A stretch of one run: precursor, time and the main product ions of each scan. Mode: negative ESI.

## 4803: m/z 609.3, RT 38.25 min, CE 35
strong (>30%): 480.4 494.3 591.4
medium (5-30%): 242.2 299.2 341.4 383.3 437.4 450.4 565.4
weak (<5%): 206.1 212.1 224.2 305.4 323.4 324.4 365.3 393.4 436.5 476.4 547.5 592.5

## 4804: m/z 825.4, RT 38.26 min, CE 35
strong (>30%): 468.4 579.4 597.4 781.5 803.6 807.5 809.8 810.5
medium (5-30%): 356.2 568.4 569.4 615.4 665.3 666.4 763.6 789.6 794.6 800.9 801.7 802.4 806.8 816.1

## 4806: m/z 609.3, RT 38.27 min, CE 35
strong (>30%): 480.4 494.4 591.4
medium (5-30%): 299.2 341.3 383.3 437.3 450.4 565.3
weak (<5%): 206.1 212.2 224.2 225.2 242.1 323.3 324.3 339.2 365.4 393.4 436.4 476.3 592.3

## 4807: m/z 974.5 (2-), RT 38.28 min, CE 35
strong (>30%): 947.5 948.3 950.4 951.2 956.8 959.7
medium (5-30%): 824.8 850.4 864.2 868.5 873.1 896.5 935.5 941.6 942.5 944.7 952.5 953.4 954.3 957.6 965.5 983.4

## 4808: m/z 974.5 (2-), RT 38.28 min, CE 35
strong (>30%): 947.4 950.6 956.7 959.6
medium (5-30%): 722.4 824.7 850.4 864.4 868.5 873.1 896.4 935.6 941.5 942.2 943.4 944.6 948.3 951.8 953.6 955.8 957.6 983.5

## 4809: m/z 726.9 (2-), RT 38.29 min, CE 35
strong (>30%): 660.9
medium (5-30%): 612.4 652.3 661.5
weak (<5%): 596.5 646.0 653.2 704.5 708.5 709.1 716.8 717.5

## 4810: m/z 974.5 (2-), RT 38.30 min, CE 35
strong (>30%): 947.5 948.4 950.8 956.8 957.7 959.8
medium (5-30%): 850.6 864.6 868.4 873.3 896.8 935.6 941.7 944.8 945.5 949.4 951.6 953.6 960.7 965.6 983.5 984.4

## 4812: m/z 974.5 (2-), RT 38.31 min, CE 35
strong (>30%): 947.4 950.4 956.7
medium (5-30%): 722.4 833.5 850.4 864.2 868.6 872.9 896.5 935.5 941.6 942.8 944.6 948.5 951.1 953.6 955.8 957.6 959.5 960.1 983.5

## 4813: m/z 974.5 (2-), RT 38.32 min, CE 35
strong (>30%): 947.5 948.4 950.5 951.1 956.7 959.7
medium (5-30%): 850.5 864.7 868.4 872.9 873.6 935.7 941.7 944.7 953.5 954.6 957.6 960.7 965.7 983.5 984.6 1080.4

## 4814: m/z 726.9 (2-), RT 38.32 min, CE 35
strong (>30%): 660.9
medium (5-30%): 612.4 652.4 709.1
weak (<5%): 596.5 646.0 704.2 708.3 717.1

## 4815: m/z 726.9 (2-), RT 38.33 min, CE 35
strong (>30%): 661.1
medium (5-30%): 652.6
weak (<5%): 612.4 613.0 646.2 662.0 708.7 709.5

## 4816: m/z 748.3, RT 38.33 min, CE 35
strong (>30%): 730.4
medium (5-30%): 729.8
weak (<5%): 445.3 463.2 525.2 543.3 686.3 696.5 712.3 717.4 725.6

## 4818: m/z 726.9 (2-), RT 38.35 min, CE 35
strong (>30%): 661.0
medium (5-30%): 612.4 652.4 717.1
weak (<5%): 596.4 646.0 694.9 695.6 703.9 704.7 708.7 709.4 717.9

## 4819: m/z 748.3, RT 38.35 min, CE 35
strong (>30%): 730.3
weak (<5%): 445.3 525.3 686.4 696.5 712.3 726.0

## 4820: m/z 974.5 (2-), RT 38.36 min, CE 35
strong (>30%): 947.4 950.6 956.4 957.2
medium (5-30%): 722.4 833.4 849.5 850.5 858.1 868.4 872.9 910.3 930.1 935.5 941.4 942.0 944.6 948.4 951.9 953.5 959.7 983.6

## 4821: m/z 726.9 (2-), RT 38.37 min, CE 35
strong (>30%): 661.1
medium (5-30%): 652.5
weak (<5%): 612.4 613.1 646.2 695.7 704.6 708.9 709.5 717.6

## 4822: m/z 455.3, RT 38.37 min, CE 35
strong (>30%): 324.2 326.3 437.3
medium (5-30%): 229.2 280.3 306.2
weak (<5%): 130.1 145.1 165.1 195.0 209.2 213.3 224.0 225.0 242.1 262.3 263.2 282.3 338.3 339.4 393.4 411.4

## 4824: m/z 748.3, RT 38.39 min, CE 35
strong (>30%): 730.3
medium (5-30%): 445.3
weak (<5%): 367.2 525.2 543.2 609.2 686.3 696.3 704.3 712.4

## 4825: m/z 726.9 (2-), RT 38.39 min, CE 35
strong (>30%): 661.1
medium (5-30%): 612.6 652.6 704.6 708.8 717.6
weak (<5%): 596.8 645.9 646.5 695.4 696.1 709.5

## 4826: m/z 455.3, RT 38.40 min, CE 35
strong (>30%): 324.3 326.3 437.3
medium (5-30%): 229.1 280.2 306.2
weak (<5%): 130.1 195.0 209.0 224.1 225.2 242.2 262.2 263.2 340.3 393.3 411.3

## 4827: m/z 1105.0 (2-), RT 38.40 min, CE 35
strong (>30%): 1060.5 1082.2 1086.3 1087.0
medium (5-30%): 917.5 926.5 933.5 934.3 943.4 952.4 959.5 968.4 1022.4 1030.5 1031.5 1040.5 1042.6 1061.4 1073.3 1074.3 1083.1 1089.4

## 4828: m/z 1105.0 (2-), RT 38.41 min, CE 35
strong (>30%): 1087.0
medium (5-30%): 638.4 925.5 926.5 934.5 935.5 943.4 944.5 950.6 951.7 952.6 959.6 968.7 1022.5 1031.6 1040.4 1060.5 1061.6 1078.4 1082.6 1083.7
weak (<5%): 920.5

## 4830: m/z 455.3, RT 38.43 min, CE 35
strong (>30%): 324.2 326.3 437.3
medium (5-30%): 229.3 280.2 306.3
weak (<5%): 130.0 209.1 213.1 224.2 225.1 227.3 241.2 242.2 262.3 282.5 393.2

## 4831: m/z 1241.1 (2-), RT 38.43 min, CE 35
strong (>30%): 983.5 1217.3 1223.4
medium (5-30%): 953.5 956.8 965.7 984.5 1139.3 1154.0 1163.4 1202.2 1208.3 1211.5 1214.1 1220.5 1224.2 1226.1 1226.7 1480.8 1498.6 1499.6 1932.2

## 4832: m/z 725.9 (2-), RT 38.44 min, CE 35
strong (>30%): 695.1 704.0 704.6 708.6 717.1
medium (5-30%): 631.1 686.3 687.1 696.0 707.8 1088.5 1093.6 1106.5
weak (<5%): 552.7 561.6 680.4 689.2 701.9 710.9 716.2 717.9 991.6

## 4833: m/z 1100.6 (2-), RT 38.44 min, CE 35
strong (>30%): 957.7 1082.1 1082.7 1441.8
medium (5-30%): 740.6 948.6 949.4 1006.8 1007.7 1016.6 1051.0 1069.1 1074.0 1076.1 1085.2 1344.8 1442.8
weak (<5%): 1076.8 1078.7 1083.6 1085.8 1424.6

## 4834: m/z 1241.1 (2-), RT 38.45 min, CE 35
strong (>30%): 983.6 1211.1 1217.2 1223.0 1223.6 1226.1 1480.6 1498.7
medium (5-30%): 868.4 965.5 1154.2 1159.5 1163.1 1202.0 1208.2 1213.9 1214.7 1220.2 1225.3 1649.9 1724.6 1931.9

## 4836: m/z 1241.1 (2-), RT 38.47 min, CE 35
strong (>30%): 965.6 983.5 1211.4 1217.4 1223.1 1223.7 1226.3 1498.7
medium (5-30%): 953.5 984.5 1154.1 1154.8 1163.3 1202.0 1208.4 1214.7 1220.2 1220.8 1480.5 1481.7 1499.7 1931.8

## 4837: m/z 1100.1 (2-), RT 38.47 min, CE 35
strong (>30%): 957.7 1082.4 1083.2
medium (5-30%): 740.4 885.3 948.7 1007.0 1007.7 1016.4 1050.9 1051.7 1073.6 1076.5 1077.9 1084.9 1085.5 1344.9 1423.6 1441.7 1442.7
weak (<5%): 425.4 455.4

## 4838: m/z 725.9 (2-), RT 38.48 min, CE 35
strong (>30%): 695.0 695.6 704.0 704.6 708.7 717.1
medium (5-30%): 631.1 686.1 707.8 1093.6 1106.6
weak (<5%): 546.6 561.5 581.7 621.8 643.9 680.2 689.3 702.1 711.0 991.5 1088.4

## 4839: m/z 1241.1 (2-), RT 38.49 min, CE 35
strong (>30%): 983.4 1217.1 1223.0 1223.7 1498.6
medium (5-30%): 965.5 1154.0 1163.1 1176.7 1202.4 1208.6 1209.8 1211.0 1214.3 1218.2 1220.0 1226.1 1480.6 1931.9 1957.1
weak (<5%): 1196.0 1205.2

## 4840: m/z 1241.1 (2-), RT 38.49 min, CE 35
strong (>30%): 983.5 1217.5 1223.4 1224.2
medium (5-30%): 965.6 966.5 984.5 1154.9 1163.4 1208.5 1211.4 1214.9 1218.3 1220.4 1226.2 1226.9 1480.6 1481.7 1498.7 1499.7 1931.9 1932.9

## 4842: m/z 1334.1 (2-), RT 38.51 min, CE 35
strong (>30%): 983.5 1232.3 1310.4 1316.0 1316.6 1319.3
medium (5-30%): 965.6 984.6 1223.4 1247.1 1256.5 1298.6 1301.3 1304.2 1304.8 1307.4 1311.3 1313.2 1317.3 1684.8 1685.8 1931.8

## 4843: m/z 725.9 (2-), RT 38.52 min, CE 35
strong (>30%): 695.2 704.0 704.6 708.2 717.0
medium (5-30%): 631.1 686.3 696.0 701.8 709.0 1088.6 1093.5
weak (<5%): 345.3 552.6 561.5 608.9 661.5 688.9 702.6 710.8 1094.5 1106.4

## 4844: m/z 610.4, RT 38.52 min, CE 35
strong (>30%): 495.4
medium (5-30%): 341.3 450.4 480.4 481.4 494.5 591.7 592.5
weak (<5%): 222.1 240.2 283.3 299.1 369.3 438.5 451.4 477.5 479.7 496.5 553.6 565.7 566.5 600.7

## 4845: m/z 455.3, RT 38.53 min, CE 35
strong (>30%): 306.2 324.2 326.2 437.3
medium (5-30%): 229.2 280.3 307.2 325.3 327.2 438.3
weak (<5%): 130.1 209.2 224.2 225.2 230.3 242.3 262.2 263.2 281.3 282.2 393.4

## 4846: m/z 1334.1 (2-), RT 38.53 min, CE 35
strong (>30%): 983.6 1232.7 1301.7 1310.7 1311.3 1316.8 1319.7
medium (5-30%): 965.5 984.6 1223.6 1224.4 1247.4 1256.6 1295.4 1304.9 1308.6 1313.8 1317.7 1667.8 1684.9 1686.0 1932.7

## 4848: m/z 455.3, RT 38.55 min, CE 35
strong (>30%): 306.2 324.2 326.3 437.3
medium (5-30%): 229.2 280.2 307.3 325.3 327.3 438.4
weak (<5%): 130.0 145.0 195.2 196.2 209.2 225.1 230.3 242.2 262.3 263.3 281.2 338.2

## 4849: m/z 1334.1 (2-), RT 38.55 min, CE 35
strong (>30%): 983.5 1232.3 1310.4 1316.0 1316.7 1319.2 1684.7
medium (5-30%): 965.5 984.5 1217.3 1223.3 1241.3 1256.3 1271.6 1295.7 1301.4 1302.3 1304.4 1313.8 1319.8 1685.8 1931.8

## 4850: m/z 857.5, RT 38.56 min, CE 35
strong (>30%): 560.4 827.5 838.5 839.5
medium (5-30%): 821.4 822.5
weak (<5%): 251.3 516.5 524.5 542.5 623.4 673.6 720.5 741.4 770.6 799.4 809.6 813.5 828.5 832.9 835.9 841.6

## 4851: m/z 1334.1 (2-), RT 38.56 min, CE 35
strong (>30%): 983.5 1232.4 1310.6 1316.7 1319.9
medium (5-30%): 965.4 984.5 1223.8 1233.2 1256.8 1272.7 1295.4 1298.6 1299.6 1301.8 1304.7 1307.8 1311.3 1312.6 1313.7 1684.7 1685.8

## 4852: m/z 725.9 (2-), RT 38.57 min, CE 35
strong (>30%): 695.2 704.2 717.0 717.6
medium (5-30%): 561.5 631.1 653.1 686.1 687.0 696.0 705.1 707.9 708.7 709.5 1088.7
weak (<5%): 644.1 661.1 701.8 703.3 711.3 991.6 992.5

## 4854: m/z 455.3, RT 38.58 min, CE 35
strong (>30%): 306.2 324.2 326.2 437.3
medium (5-30%): 229.2 280.2 307.2 325.5 327.3 438.4
weak (<5%): 130.0 145.1 195.2 209.1 225.1 230.2 242.1 262.2 263.3 281.3 338.2 393.3

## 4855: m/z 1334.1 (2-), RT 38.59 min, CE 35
strong (>30%): 983.4 1232.3 1301.3 1310.4 1315.7 1316.7 1319.4
medium (5-30%): 965.5 984.5 1223.3 1247.3 1256.2 1271.6 1295.2 1298.6 1304.3 1311.6 1312.4 1313.4 1684.7 1685.8 1931.8

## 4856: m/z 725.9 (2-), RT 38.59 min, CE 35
strong (>30%): 695.2 704.1 717.1
medium (5-30%): 631.1 686.6 696.0 705.1 708.3 709.0 718.0
weak (<5%): 345.3 561.6 622.3 652.9 661.1 685.9 707.5 709.6 711.0 1088.6 1093.5 1106.5

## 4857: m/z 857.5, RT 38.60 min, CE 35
strong (>30%): 560.4 827.5 839.5
medium (5-30%): 809.4 821.4 822.5 838.5
weak (<5%): 251.1 516.4 524.7 542.4 605.4 623.5 742.5 765.7 770.6 813.2 828.6 833.0 834.8 835.6 836.2

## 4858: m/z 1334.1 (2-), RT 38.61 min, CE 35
strong (>30%): 1310.4 1316.7 1319.5 1991.5
medium (5-30%): 965.6 983.5 984.5 1223.4 1232.1 1232.9 1247.8 1256.7 1272.7 1298.5 1299.7 1301.5 1303.9 1304.8 1311.2 1313.5 1684.8 1685.8

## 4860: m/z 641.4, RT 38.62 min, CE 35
strong (>30%): 597.4
weak (<5%): 543.4 579.4 623.3

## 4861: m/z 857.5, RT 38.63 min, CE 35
strong (>30%): 560.4 827.6 839.5
medium (5-30%): 821.3 822.6 838.5
weak (<5%): 251.2 380.2 410.2 498.5 516.5 542.5 673.4 741.7 765.3 770.6 783.5 795.5 804.3 809.6 825.8 847.7

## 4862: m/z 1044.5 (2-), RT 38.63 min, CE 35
strong (>30%): 814.5 823.1 871.5 923.6 1013.4 1026.5 1601.7 1602.8
medium (5-30%): 468.5 709.0 752.7 774.4 801.0 873.5 921.3 962.6 1022.1 1025.9 1027.3 1146.6 1147.7 1504.8

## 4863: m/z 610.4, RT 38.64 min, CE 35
strong (>30%): 495.5 592.2
medium (5-30%): 222.1 240.2 341.3 368.4 369.3 386.4 479.8 480.5 494.3 587.6 601.1
weak (<5%): 223.1 258.2 283.3 325.3 477.6 553.2 565.4 566.5 578.9

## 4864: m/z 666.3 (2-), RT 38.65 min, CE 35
strong (>30%): 635.6 648.8
medium (5-30%): 609.2 622.4 626.9 627.5 644.7 649.5 657.4
weak (<5%): 558.9 604.5 618.0 639.8 640.4 647.6 658.1

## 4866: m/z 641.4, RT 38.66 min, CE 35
strong (>30%): 597.4
weak (<5%): 579.5

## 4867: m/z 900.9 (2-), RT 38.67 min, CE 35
strong (>30%): 875.1 884.1
medium (5-30%): 658.5 778.9 786.8 795.9 843.2 862.1 870.1 879.0 879.6 882.7
weak (<5%): 649.5 716.1 773.9 826.3 827.0 828.2 853.0 869.1 878.0 885.3

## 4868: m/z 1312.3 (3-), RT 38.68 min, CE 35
strong (>30%): 1294.4
medium (5-30%): 1190.6 1196.6 1202.8 1222.6 1280.4 1286.3 1288.4 1290.5 1292.2 1296.4 1300.3
weak (<5%): 1180.3 1216.5 1223.6 1228.3 1229.2 1235.3 1245.7 1274.7 1284.2 1289.9

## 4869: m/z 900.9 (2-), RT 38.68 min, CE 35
strong (>30%): 875.2 884.1
medium (5-30%): 658.5 779.1 787.3 796.1 843.6 862.2 869.6 879.2
weak (<5%): 649.7 700.4 715.8 769.9 826.2 826.9 866.0 870.4 876.0 882.7 885.0 885.9

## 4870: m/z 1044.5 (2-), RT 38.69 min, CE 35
strong (>30%): 468.3 814.2 823.0 871.5 923.5 1013.5 1026.6 1146.6 1504.9 1601.8 1602.8
medium (5-30%): 709.1 873.4 921.2 922.2 924.6 969.9 978.8 1022.3 1025.9 1147.6 1505.9

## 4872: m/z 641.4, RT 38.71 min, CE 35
strong (>30%): 597.4
weak (<5%): 579.5 623.4

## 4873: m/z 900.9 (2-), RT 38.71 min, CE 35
strong (>30%): 875.2 884.1
medium (5-30%): 649.5 658.5 778.9 787.0 795.9 826.7 828.0 842.9 843.6 861.9 870.2 879.0 883.5 885.4
weak (<5%): 769.9 796.5 869.3 876.1 879.6 882.2

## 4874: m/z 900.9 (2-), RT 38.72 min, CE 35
strong (>30%): 875.2 884.2
medium (5-30%): 658.5 778.9 786.9 796.0 826.7 843.6 870.4 876.1 879.0 879.7 883.3 885.1
weak (<5%): 649.7 715.9 779.7 787.6 853.0 862.1 869.6 891.9

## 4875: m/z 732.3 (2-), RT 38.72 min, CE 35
strong (>30%): 609.4 701.5 713.5 714.6 1140.6
medium (5-30%): 306.2 565.4 587.6 600.4 610.1 658.1 658.9 667.9 692.6 696.4 710.3 723.5 1141.6 1158.6 1174.4 1175.5 1192.6

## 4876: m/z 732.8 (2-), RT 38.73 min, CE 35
strong (>30%): 306.2 609.5 659.1 701.4 702.0 710.6 714.7 723.5 1140.5
medium (5-30%): 587.5 618.6 658.1 668.1 679.6 692.6 715.6 1141.5 1158.6 1174.4 1175.6 1192.5 1193.6

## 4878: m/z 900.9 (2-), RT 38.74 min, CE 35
strong (>30%): 875.1 884.1
medium (5-30%): 658.5 779.1 796.0 826.3 828.2 843.3 861.9 870.1 879.1 883.2 885.3
weak (<5%): 649.5 700.3 715.9 767.4 774.0 787.0 844.1 876.2 882.3

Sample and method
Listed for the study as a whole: food metagenome, blank sample
Instrument: LTQ-FT (Thermo Fisher Scientific)
Sample: organism: food metagenome; food: Pork hum
Dataset: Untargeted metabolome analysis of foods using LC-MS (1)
